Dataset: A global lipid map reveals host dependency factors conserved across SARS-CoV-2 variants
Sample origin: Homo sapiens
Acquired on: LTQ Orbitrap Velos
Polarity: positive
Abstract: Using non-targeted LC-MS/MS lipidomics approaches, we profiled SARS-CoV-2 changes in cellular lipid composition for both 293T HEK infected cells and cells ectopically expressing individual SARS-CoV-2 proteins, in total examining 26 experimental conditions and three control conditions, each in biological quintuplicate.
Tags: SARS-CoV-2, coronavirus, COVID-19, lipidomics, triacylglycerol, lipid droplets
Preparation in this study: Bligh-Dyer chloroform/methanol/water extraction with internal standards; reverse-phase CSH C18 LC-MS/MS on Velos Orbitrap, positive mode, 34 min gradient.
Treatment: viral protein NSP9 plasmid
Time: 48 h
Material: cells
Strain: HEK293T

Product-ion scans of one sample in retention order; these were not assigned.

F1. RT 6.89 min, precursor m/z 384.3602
226.9969|77, 255.1030|151, 268.2683|62, 285.0611|40, 308.2875|1000, 325.3598|135, 326.3277|287, 365.3464|121, 366.3053|212, 367.3074|66

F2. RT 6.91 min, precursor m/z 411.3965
88.0861|511, 324.2967|1000, 393.2699|149, 394.2683|94

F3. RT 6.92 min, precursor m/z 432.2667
302.2551|45, 303.2026|79, 343.1389|47, 347.2351|56, 353.4062|84, 360.3444|63, 361.2249|51, 371.2038|53, 372.3301|73, 373.3365|129, 374.3055|115, 375.1698|69, 386.4092|51, 387.6987|62, 389.2492|64, 390.4039|48, 395.4149|54, 396.3567|133, 397.3452|92, 413.2688|406, 414.3578|821, 415.2540|1000

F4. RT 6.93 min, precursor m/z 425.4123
102.0945|1000, 324.2633|165, 379.2554|36, 407.2630|205, 408.3488|52

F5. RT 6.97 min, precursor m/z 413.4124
97.9800|386, 109.1018|413, 184.0747|439, 221.0406|539, 229.8761|405, 231.9978|487, 245.9869|475, 352.3237|1000, 395.2543|523, 395.2968|518

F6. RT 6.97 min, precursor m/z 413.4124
88.1021|175, 229.1826|40, 255.1840|36, 279.2466|222, 283.2243|80, 287.2051|45, 308.2738|203, 309.0143|32, 313.2645|94, 323.2442|332, 325.2429|170, 326.3016|225, 331.2783|53, 352.2555|166, 353.2989|76, 355.3417|126, 367.2972|110, 369.3480|32, 377.3012|97, 385.4189|151, 395.2407|1000, 396.3743|80

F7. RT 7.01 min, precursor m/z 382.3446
99.8685|128, 99.9129|171, 324.0012|151, 324.2906|690, 350.1637|139, 373.0287|138, 382.3461|1000

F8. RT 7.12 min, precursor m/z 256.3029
119.0744|35, 143.1391|92, 170.2086|66, 186.1244|35, 196.1859|39, 238.2601|1000, 239.2539|63

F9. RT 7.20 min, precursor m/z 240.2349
58.0868|968, 97.0138|68, 133.1641|70, 134.1310|349, 137.1716|64, 141.0889|116, 150.0539|68, 152.1090|1000, 155.1565|896, 164.2101|355, 169.0953|98, 171.1214|146, 178.2314|414, 180.1522|236, 181.1930|856, 182.0063|97, 194.2110|172, 206.0239|86, 207.1569|237, 208.1758|73, 222.2306|899, 223.1961|342

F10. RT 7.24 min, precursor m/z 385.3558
187.2141|60, 233.2714|54, 243.1804|44, 245.1644|36, 259.2162|34, 261.1495|35, 268.3129|119, 279.1808|133, 280.2107|32, 297.1283|43, 301.2096|37, 311.2666|67, 323.2349|844, 325.3126|60, 327.2827|673, 339.3618|70, 341.3936|37, 343.3212|126, 349.3991|61, 357.2227|59, 367.2675|1000

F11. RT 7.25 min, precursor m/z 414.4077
121.0643|436, 158.8048|387, 161.1764|467, 229.1327|365, 238.1918|363, 271.1551|1000, 324.0947|461, 340.0078|369, 349.1747|360, 351.4154|702, 394.3810|410, 396.2449|392, 396.2930|865

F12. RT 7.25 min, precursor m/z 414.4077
88.0506|397, 271.1482|59, 327.3278|241, 353.3469|31, 354.3146|32, 396.3745|201, 397.2668|1000

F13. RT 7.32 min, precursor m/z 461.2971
197.9674|312, 280.1146|1000, 361.4300|66, 362.3236|592, 363.2802|57, 373.3383|34, 399.2807|31, 401.4500|40, 403.3062|98, 415.3461|34, 417.4342|42, 425.2850|49, 442.3241|156, 443.3476|593, 444.3770|187

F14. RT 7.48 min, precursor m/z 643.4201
287.3546|75, 308.2908|74, 335.0805|71, 475.3189|71, 527.4569|104, 539.4155|161, 545.5482|84, 557.8510|111, 561.2690|160, 562.4863|108, 567.5316|82, 580.4951|84, 582.6942|250, 583.5633|199, 584.6853|127, 585.4769|525, 597.0201|106, 599.5742|145, 607.5867|158, 624.5947|300, 625.4391|1000, 626.4078|268

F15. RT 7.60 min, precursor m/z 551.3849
104.1076|38, 146.9827|977, 346.3352|511, 368.3174|53, 492.3106|1000, 551.3837|269

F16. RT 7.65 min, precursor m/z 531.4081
184.0074|1000, 184.9989|342, 186.0000|151, 511.4499|30, 512.3672|647, 513.3727|530

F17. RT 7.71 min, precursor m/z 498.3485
104.0947|83, 105.1090|36, 184.0517|318, 185.0516|129, 186.1546|76, 478.4130|40, 479.4110|522, 480.4022|1000, 481.3685|30

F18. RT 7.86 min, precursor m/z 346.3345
95.0986|158, 97.0629|129, 98.0762|95, 99.0930|76, 107.1293|88, 111.0965|103, 121.0994|293, 122.1312|65, 135.1475|321, 149.0892|146, 150.1454|71, 156.1003|163, 157.1283|154, 163.1037|78, 172.1715|177, 173.1223|82, 254.3179|598, 272.3288|1000, 286.2848|142, 298.3281|173, 328.3371|512, 329.3319|73

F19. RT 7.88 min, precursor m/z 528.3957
104.1075|437, 184.0743|1000, 511.3920|233

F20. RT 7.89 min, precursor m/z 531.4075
104.1076|430, 105.1109|108, 184.0745|1000, 185.0781|277, 186.0789|86, 512.3951|75, 531.4084|80

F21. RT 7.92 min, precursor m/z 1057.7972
104.1077|599, 184.0746|826, 511.3922|151, 529.4029|1000

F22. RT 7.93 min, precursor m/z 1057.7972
511.4499|139, 528.5701|48, 529.6860|1000, 543.4639|51, 632.4659|203

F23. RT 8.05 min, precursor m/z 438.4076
321.3110|34, 351.3078|31, 362.4134|1000, 379.3999|322, 380.4044|854, 392.4373|37, 402.3805|36, 419.3835|131, 420.4238|370, 421.4332|718

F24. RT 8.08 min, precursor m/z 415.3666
295.2120|34, 353.3925|30, 355.3723|45, 356.4007|37, 357.3022|1000, 379.2687|75, 387.3115|32, 397.3963|741, 398.3916|245

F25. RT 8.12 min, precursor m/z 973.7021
346.3353|133, 469.3131|194, 487.2579|1000, 912.6290|69, 955.7106|41

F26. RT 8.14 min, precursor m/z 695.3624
184.0745|1000, 185.0781|168, 323.9943|31

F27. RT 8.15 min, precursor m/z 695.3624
184.0047|1000, 185.1577|235, 209.0804|40, 384.3177|36, 444.6800|40, 447.4347|38, 489.4520|41, 505.5001|82, 506.4386|288, 507.3903|35, 517.4319|44, 519.3953|60, 551.6208|104, 613.3430|107, 619.0062|47, 619.6714|59, 634.5016|51, 635.4870|60, 637.4257|86, 651.5983|121, 676.5563|232, 677.5433|370

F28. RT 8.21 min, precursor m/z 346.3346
81.0363|115, 93.1199|104, 95.0697|225, 97.1318|147, 107.0930|92, 109.1034|108, 111.1222|128, 112.1450|106, 113.1141|70, 121.0496|258, 122.0156|80, 135.0486|183, 136.1792|74, 149.1096|156, 173.1768|103, 270.2355|94, 272.2687|856, 286.2543|95, 298.3614|415, 310.3464|137, 328.1985|1000, 329.2765|218

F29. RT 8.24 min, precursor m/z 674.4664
389.8160|84, 398.4880|64, 489.2064|65, 527.4301|174, 531.4142|64, 543.9321|83, 545.1969|1000, 583.4794|173, 587.3127|63, 589.2056|83, 592.2599|73, 598.4658|82, 600.7064|314, 601.4283|371, 613.3513|172, 614.3080|76, 615.3723|351, 616.3840|190, 639.4266|254, 655.4880|156, 656.5858|510, 657.4075|358

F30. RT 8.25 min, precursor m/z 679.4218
291.2004|60, 292.3091|31, 301.2021|81, 323.1899|58, 336.3778|38, 379.2743|89, 401.1724|294, 402.2376|67, 600.5239|31, 616.5042|31, 619.4830|51, 621.2556|87, 633.5753|43, 635.5295|47, 660.3975|171, 661.4378|1000, 662.4201|970
